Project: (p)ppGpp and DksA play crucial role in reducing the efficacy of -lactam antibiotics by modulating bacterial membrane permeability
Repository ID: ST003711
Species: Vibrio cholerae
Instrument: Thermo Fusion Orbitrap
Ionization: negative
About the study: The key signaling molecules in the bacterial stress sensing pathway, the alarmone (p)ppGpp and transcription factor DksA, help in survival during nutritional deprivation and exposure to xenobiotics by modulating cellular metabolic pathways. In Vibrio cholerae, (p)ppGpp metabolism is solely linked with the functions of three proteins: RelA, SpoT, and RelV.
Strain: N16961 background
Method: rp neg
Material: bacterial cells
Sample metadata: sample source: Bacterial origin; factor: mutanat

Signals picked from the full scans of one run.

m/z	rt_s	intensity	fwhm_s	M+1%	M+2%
91.0139	201	1.6e4	9	-	-
188.9331	201	8.2e3	67	-	-
153.8998	201	6.2e3	46	-	-
343.8673	201	5.5e3	78	-	-
574.7602	201	4.3e3	19	-	-
311.8519	201	4.1e3	14	-	-
257.9549	201	3.9e3	35	-	-
388.8914	203	6.8e3	73	-	-
316.8748	203	4.6e3	16	-	-
203.8444	203	4.6e3	55	-	-
300.9023	203	4.0e3	12	-	-
313.9380	203	3.6e3	19	-	-
273.8841	203	2.9e3	21	-	-
132.8677	205	3.0e4	12	-	-
394.8910	205	1.1e4	74	-	-
222.8299	205	4.4e3	9	-	-
264.9346	205	3.8e3	35	-	-
257.0781	207	3.4e4	11	-	-
142.9961	207	1.3e4	81	-	-
443.8656	207	9.1e3	67	-	-
167.8366	207	7.9e3	64	-	-
433.8369	207	5.2e3	53	-	-
228.9047	207	4.6e3	25	-	-
106.9435	207	4.3e3	25	-	-
159.9862	207	3.0e3	14	-	-
159.9792	208	7.7e3	83	-	-
76.0119	208	5.8e3	166	-	-
124.0402	208	5.1e3	136	-	-
297.8618	208	5.0e3	14	-	-
365.8891	208	4.7e3	30	-	-
111.0086	208	4.7e3	62	-	-
363.8930	210	4.4e3	28	-	-
235.9089	210	3.8e3	19	-	-
284.0261	210	3.4e3	12	-	-
127.0024	210	2.7e3	27	-	-
181.9471	210	2.6e3	18	-	-
460.8558	212	4.5e3	73	-	-
174.8870	212	4.3e3	32	-	-
126.0195	212	3.8e3	16	-	-
250.9210	212	3.7e3	18	-	-
336.8908	212	3.5e3	14	-	-
136.8920	212	3.3e3	71	-	-
221.8425	214	3.5e4	143	-	-
367.0621	214	2.5e4	7	-	-
144.0665	214	1.3e4	476	-	-
418.0594	214	1.2e4	7	-	-
188.0564	214	1.2e4	7	-	-
275.9062	214	9.3e3	81	-	-
283.0815	214	6.4e3	7	-	-
146.9340	214	4.6e3	28	-	-
244.9855	214	4.0e3	85	-	-
118.9324	214	3.8e3	25	-	-
128.8779	214	3.3e3	30	-	-
165.9291	214	3.0e3	23	-	-
165.8438	214	3.0e3	25	-	-
520.9103	214	3.0e3	25	-	-
238.9318	215	1.1e4	51	-	-
91.0115	215	1.1e4	30	-	-
147.9628	215	7.5e3	78	-	-
306.9193	215	7.1e3	39	-	-
411.8813	215	5.9e3	46	-	-
392.8684	215	5.7e3	81	-	-
170.0457	215	5.3e3	7	-	-
343.9063	215	3.8e3	18	-	-
420.8690	215	3.6e3	25	-	-
158.0457	215	3.3e3	19	-	-
246.9653	215	3.0e3	41	-	-
290.0632	217	2.7e4	7	-	-
263.0442	217	1.7e4	7	-	-
200.0631	217	4.7e3	34	-	-
201.1132	217	4.6e3	76	-	-
359.8711	217	3.4e3	39	-	-
475.8373	217	3.3e3	39	-	-
375.8781	219	1.7e4	69	-	-
378.9186	219	1.1e4	60	-	-
225.9266	219	6.4e3	42	-	-
231.9436	219	6.3e3	80	-	-
317.0992	219	6.2e3	7	-	-
401.9257	219	5.8e3	71	-	-
146.9829	219	4.1e3	16	-	-
155.0712	219	3.6e3	25	-	-
266.8510	219	3.2e3	21	-	-
242.9437	221	3.3e4	124	-	-
679.0992	221	1.6e4	39	28	-
146.9614	221	1.2e4	53	-	-
384.9356	221	1.1e4	48	-	-
298.0699	221	1.0e4	9	-	-
700.0779	221	8.0e3	28	-	-
208.9366	221	7.1e3	28	-	-
294.9536	221	7.1e3	51	-	-
115.0147	221	5.2e3	73	-	-
155.0097	221	4.9e3	88	-	-
143.8650	221	4.6e3	32	-	-
158.8466	221	4.6e3	65	-	-
261.8133	221	4.1e3	19	-	-
325.9064	221	3.6e3	18	-	-
201.8020	221	3.4e3	35	-	-
176.9603	221	3.2e3	11	-	-
132.8677	223	3.3e4	18	-	-
161.8497	223	8.6e3	80	-	-
223.8395	223	8.1e3	81	-	-
174.0019	223	5.8e3	74	-	-
400.0798	223	5.3e3	7	-	-
323.9094	223	5.0e3	30	-	-
191.9313	223	4.6e3	41	-	-
456.8789	223	4.5e3	55	-	-
291.8837	223	3.6e3	41	-	-
257.9189	223	3.0e3	16	-	-
556.8161	223	2.7e3	27	-	-
215.8867	223	2.5e3	14	-	-
267.8481	224	3.2e4	173	-	-
191.9462	224	3.1e4	149	-	-
326.9036	224	1.5e4	80	-	-
376.0667	224	1.5e4	9	-	-
333.9383	224	1.4e4	51	-	-
163.0400	224	9.0e3	12	-	-
91.2348	224	6.6e3	11	-	-
94.9248	224	4.4e3	14	-	-
384.8625	224	4.4e3	32	-	-
195.8552	224	4.3e3	12	-	-
181.0506	224	4.1e3	9	-	-
85.0293	224	3.8e3	30	-	-
269.9065	224	3.3e3	16	-	-
259.1301	226	3.4e4	7	-	-
127.0399	226	2.1e4	7	-	-
387.1888	226	1.6e4	7	-	-
170.8332	226	1.2e4	32	-	-
123.0086	226	7.7e3	53	-	-
168.8361	226	7.5e3	16	-	-
452.9231	226	7.3e3	48	-	-
90.7728	226	6.4e3	27	-	-
172.8301	226	6.0e3	12	-	-
197.8522	226	5.8e3	16	-	-
258.8192	226	5.3e3	78	-	-
181.9174	226	5.0e3	73	-	-
177.0404	226	4.8e3	115	-	-
172.8320	226	3.2e3	7	-	-
379.9311	226	2.8e3	14	-	-
316.9481	228	1.9e4	101	-	-
91.0142	228	1.6e4	16	-	-
121.9439	228	1.5e4	90	-	-
157.0117	228	1.2e4	55	-	-
238.1086	228	7.8e3	28	-	-
114.9897	228	6.7e3	96	-	-
169.8337	228	6.1e3	19	-	-
350.9285	228	4.4e3	78	-	-
212.8847	228	2.7e3	14	-	-
146.9439	228	2.4e3	18	-	-
117.9285	230	3.3e4	19	-	-
226.9661	230	1.6e4	97	-	-
689.0880	230	1.6e4	23	22	-
197.9632	230	1.3e4	90	-	-
178.0873	230	6.9e3	18	-	-
327.9214	230	6.8e3	42	-	-
462.8787	230	4.6e3	19	-	-
436.1033	230	4.2e3	11	-	-
536.1192	231	6.0e3	9	-	-
617.2265	231	3.4e3	177	-	-
593.6576	233	4.0e3	11	-	-
383.0427	235	2.1e4	5	-	-
365.0506	235	2.0e4	7	-	-
385.0092	235	1.1e4	7	-	-
357.1054	235	7.5e3	7	-	-
602.1572	237	3.1e4	7	-	-
68.9955	237	5.9e3	25	-	-
412.0425	238	2.8e4	7	-	-
366.0458	238	1.5e4	7	-	-
376.0665	238	1.5e4	7	-	-
400.0205	238	1.3e4	7	-	-
342.0402	238	1.2e4	7	-	-
476.9893	238	1.0e4	7	-	-
593.1564	238	1.0e4	9	-	-
192.9288	242	2.7e4	229	-	-
200.0565	242	1.4e4	7	-	-
275.9188	242	5.7e3	96	-	-
185.0455	242	4.0e3	9	-	-
132.8677	244	3.2e4	16	-	-
205.8396	244	3.1e4	25	-	-
303.9137	244	2.5e4	133	17	-
146.9233	244	2.1e4	207	-	-
243.8995	244	1.9e4	23	-	-
197.8079	244	1.7e4	35	-	-
195.8108	244	1.5e4	27	-	-
332.1466	244	1.3e4	12	-	-
127.8700	244	8.0e3	23	-	-
878.1759	244	7.9e3	12	-	-
187.8735	244	6.5e3	55	-	-
184.9159	244	6.5e3	23	-	-
161.8498	244	6.2e3	16	-	-
325.9012	244	6.0e3	108	-	-
424.8183	244	5.6e3	23	-	-
242.8876	244	5.0e3	44	-	-
324.9427	244	4.3e3	28	-	-
127.0013	244	4.3e3	42	-	-
492.8054	244	3.7e3	16	-	-
176.9603	244	2.9e3	18	-	-
202.0722	246	3.4e4	11	-	-
191.9462	246	3.3e4	18	-	-
229.8743	246	2.4e4	99	-	-
125.8730	246	1.3e4	27	-	-
134.8660	246	1.3e4	175	-	-
353.8962	246	1.2e4	106	-	-
307.8907	246	1.1e4	167	-	-
209.9491	246	1.1e4	88	-	-
277.8769	246	8.6e3	19	-	-
226.9093	246	7.9e3	69	-	-
323.9005	246	6.3e3	50	-	-
416.8470	246	6.2e3	27	-	-
159.8785	246	5.8e3	58	-	-
219.8627	246	5.7e3	12	-	-
196.9439	246	5.4e3	23	-	-
155.0712	246	4.8e3	18	-	-
208.9343	246	4.3e3	25	-	-
370.8864	246	4.0e3	21	-	-
232.8588	246	3.4e3	19	-	-
221.8425	247	2.8e4	97	-	-
217.8656	247	2.6e4	50	-	-
91.0142	247	1.6e4	28	-	-
325.8623	247	1.5e4	220	-	-
227.8944	247	1.3e4	58	-	-
163.8973	247	6.3e3	23	-	-
365.8886	247	5.6e3	11	-	-
173.1182	247	4.7e3	157	-	-
163.8468	247	4.4e3	21	-	-
199.0976	247	4.4e3	35	-	-
141.0192	247	3.8e3	23	-	-
113.0003	247	2.8e3	11	-	-
582.8807	247	2.7e3	18	-	-
231.0446	249	2.8e4	7	-	-
603.6615	249	2.1e4	18	53	-
236.9296	249	1.8e4	81	-	-
735.3058	249	1.8e4	7	-	-
662.2167	249	1.5e4	7	-	-
209.8338	249	9.7e3	35	-	-
103.9200	249	8.0e3	48	-	-
245.8949	249	7.7e3	27	-	-
167.8366	249	5.5e3	92	-	-
292.9090	249	5.0e3	53	-	-
173.0455	249	4.9e3	48	-	-
126.8808	249	4.4e3	21	-	-
146.9313	249	4.3e3	19	-	-
309.8566	249	4.0e3	21	-	-
361.8724	249	3.9e3	16	-	-
365.8493	249	3.9e3	14	-	-
401.8524	249	3.4e3	12	-	-
88.0120	249	3.4e3	11	-	-
442.8942	249	3.1e3	14	-	-
182.9547	249	2.8e3	12	-	-
224.9214	251	1.2e4	28	-	-
136.8629	251	9.5e3	14	-	-
201.9061	251	7.4e3	97	-	-
99.0450	251	7.2e3	34	-	-
229.9373	251	5.6e3	131	-	-
520.9105	251	5.2e3	19	-	-
316.8747	251	4.6e3	12	-	-
257.9549	251	4.1e3	16	-	-
349.0265	251	3.8e3	9	-	-
237.9077	251	3.4e3	18	-	-
188.8613	251	3.3e3	21	-	-
456.8616	251	2.8e3	14	-	-
257.9137	253	2.0e4	97	-	-
258.9161	253	2.0e4	369	-	-
260.9164	253	1.1e4	21	-	-
127.0399	253	1.0e4	11	-	-
197.8898	253	1.0e4	106	-	-
157.0117	253	9.5e3	18	-	-
439.8885	253	7.9e3	21	-	-
163.9287	253	6.5e3	154	-	-
420.8413	253	6.3e3	53	-	-
199.8869	253	5.0e3	21	-	-
356.8308	253	4.9e3	30	-	-
375.8437	253	4.3e3	19	-	-
199.8995	253	4.2e3	37	-	-
263.9555	253	4.2e3	11	-	-
201.8892	253	4.0e3	18	-	-
102.9333	253	3.9e3	18	-	-
507.8758	253	3.9e3	18	-	-
83.0500	253	3.0e3	11	-	-
599.6471	254	1.4e4	9	-	-
400.1112	254	6.8e3	25	-	-
324.8809	254	5.9e3	151	-	-
232.9351	254	5.2e3	96	-	-
320.9039	254	4.6e3	19	-	-
403.8785	254	4.3e3	19	-	-
456.8787	254	3.3e3	19	-	-
303.8962	254	3.1e3	12	-	-
442.0527	256	3.0e4	18	28	-
354.1057	256	1.6e4	14	-	-
90.9955	256	1.1e4	30	-	-
615.1116	256	9.6e3	9	-	-
468.5083	256	9.0e3	39	-	-
791.2598	256	8.0e3	7	-	-
158.0457	256	4.8e3	19	-	-
463.8961	256	4.4e3	14	-	-
174.8286	256	3.8e3	19	-	-
216.8770	258	1.1e4	28	-	-
197.8522	258	7.3e3	80	-	-
392.8684	258	5.3e3	21	-	-
306.9244	258	2.6e3	14	-	-
633.1103	260	2.3e4	7	101	-
259.8163	260	2.3e4	25	-	-
614.6379	260	2.2e4	5	-	-
628.6367	260	2.1e4	7	47	-
190.0179	260	1.8e4	9	-	-
317.8305	260	1.5e4	46	-	-
625.6300	260	1.1e4	7	-	-
621.1223	260	1.1e4	7	79	-
649.1435	260	9.1e3	16	-	-
191.8551	260	8.9e3	69	-	-
645.6262	260	7.2e3	7	-	-
91.2348	260	7.1e3	55	-	-
185.8656	260	6.8e3	27	-	-
141.8679	260	6.5e3	51	-	-
608.1448	260	5.8e3	11	-	-
112.0402	260	5.1e3	90	-	-
224.9089	260	4.7e3	165	-	-
159.0073	260	3.4e3	12	-	-
315.8335	261	1.9e4	103	-	-
208.9364	261	7.8e3	39	-	-
258.8191	261	5.7e3	28	-	-
143.8650	261	4.4e3	65	-	-
158.8466	261	4.3e3	62	-	-
548.6555	261	3.9e3	7	-	-
316.1516	263	2.6e4	9	-	-
419.0156	263	2.3e4	9	-	-
312.0681	263	1.4e4	12	-	-
334.0498	263	6.8e3	12	-	-
122.8940	263	4.5e3	28	-	-
124.0402	263	4.4e3	74	-	-
155.0348	263	3.3e3	34	-	-
100.9334	265	2.7e4	85	-	-
174.8287	265	4.3e3	25	-	-
162.8933	265	3.8e3	14	-	-
308.9943	267	2.7e4	7	-	-
610.6295	267	1.3e4	21	-	-
346.1622	269	1.2e4	14	-	-
257.0781	269	1.1e4	5	-	-
587.6662	269	9.0e3	5	-	-
125.0242	269	3.8e3	14	-	-
146.9437	269	3.5e3	11	-	-
98.0245	270	1.0e4	147	-	-
320.8644	270	5.3e3	25	-	-
304.9141	270	4.1e3	18	-	-
528.8437	270	3.7e3	9	-	-
257.9549	270	3.5e3	30	-	-
470.5634	272	2.1e4	11	37	-
90.9926	272	1.8e4	14	-	-
136.8629	272	9.0e3	16	-	-
221.9029	272	5.8e3	200	-	-
459.6474	272	4.8e3	14	-	-
365.8888	272	4.3e3	27	-	-
186.9295	272	4.2e3	12	-	-
261.8511	272	3.7e3	14	-	-
199.8869	272	3.6e3	25	-	-
262.9120	272	3.3e3	12	-	-
139.0399	272	3.1e3	12	-	-
286.1774	274	2.5e4	5	-	-
409.0063	274	2.0e4	16	-	-
279.8568	274	8.1e3	174	-	-
192.9588	274	6.4e3	78	-	-
409.5080	274	5.0e3	28	-	-
732.2601	276	1.7e4	7	-	-
243.8995	276	1.4e4	42	-	-
370.8865	276	5.3e3	27	-	-
137.8989	276	4.3e3	18	-	-
240.9028	276	4.2e3	21	-	-
148.9389	276	4.2e3	14	-	-
235.9087	276	4.2e3	7	-	-
456.8617	276	4.0e3	25	-	-
196.9439	276	3.9e3	85	-	-
107.9936	276	3.8e3	32	-	-
486.9034	276	3.6e3	11	-	-
191.9302	276	3.6e3	41	-	-
217.1194	277	3.3e4	5	-	-
179.0349	277	6.3e3	16	-	-
145.9416	277	4.9e3	87	-	-
819.0199	277	4.9e3	19	-	-
169.0869	277	4.8e3	44	-	-
361.8723	277	4.5e3	14	-	-
280.9383	277	4.2e3	11	-	-
193.9519	277	4.0e3	19	-	-
273.9455	277	2.7e3	14	-	-
267.8481	279	2.7e4	119	-	-
134.8647	279	2.0e4	186	-	-
207.9187	279	1.7e4	236	-	-
244.1304	279	1.3e4	11	-	-
208.9365	279	8.9e3	27	-	-
416.8469	279	6.1e3	82	-	-
126.8808	279	5.6e3	184	-	-
403.8787	279	4.7e3	21	-	-
475.8373	279	3.4e3	11	-	-
246.9653	279	3.1e3	14	-	-
276.9240	279	2.7e3	11	-	-
375.8781	281	1.7e4	204	-	-
602.6717	281	9.5e3	14	-	-
663.2275	281	7.9e3	9	-	-
161.8498	281	4.7e3	28	-	-
263.9555	281	4.2e3	14	-	-
393.8938	281	3.1e3	11	-	-
128.9594	283	2.9e4	69	-	-
